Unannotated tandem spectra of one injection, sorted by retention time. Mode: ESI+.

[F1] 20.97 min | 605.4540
strong (>30%): 57.071 327.307 111.117 63.950 514.006 132.932 87.052

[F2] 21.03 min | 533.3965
strong (>30%): 163.112 164.115 263.164 55.019 360.722

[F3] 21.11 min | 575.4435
strong (>30%): 95.086 57.071 81.070 67.055 69.071 71.086 292.337

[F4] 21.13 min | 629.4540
strong (>30%): 246.896 512.453 593.516 273.940 416.864 221.991

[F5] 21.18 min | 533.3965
strong (>30%): 57.071 179.107 263.165
medium (5-30%): 163.112 220.107 446.895

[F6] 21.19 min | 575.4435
strong (>30%): 95.086 81.070 67.055 411.014 258.881 388.263 391.019 208.066 167.071 89.934 51.977

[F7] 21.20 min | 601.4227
strong (>30%): 95.086 81.071 67.055 83.086 89.060 69.071 109.102
medium (5-30%): 100.981 85.102 57.071

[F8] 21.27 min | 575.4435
strong (>30%): 95.086 179.081 422.152 398.315 547.981 211.115 100.995 94.087 262.706

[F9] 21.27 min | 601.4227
strong (>30%): 81.070 95.086 109.102 71.086 97.102 57.071 443.196 89.060 454.846 189.884 56.967 81.110

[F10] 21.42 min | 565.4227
strong (>30%): 282.279 310.310
medium (5-30%): 309.327 281.295
weak (<5%): 299.306 71.086 61.077 57.071 85.102 248.058

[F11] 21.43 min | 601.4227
strong (>30%): 233.115 89.060 95.087 133.086 209.172
medium (5-30%): 99.023 67.055 148.983 149.060 76.075

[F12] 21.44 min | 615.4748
strong (>30%): 89.060 95.086 57.071 85.102 71.086 81.070 127.935 175.860

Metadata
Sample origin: Homo sapiens
Mass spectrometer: Q Exactive Plus
Run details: extract: MTBE/methanol; material: blood plasma
Study: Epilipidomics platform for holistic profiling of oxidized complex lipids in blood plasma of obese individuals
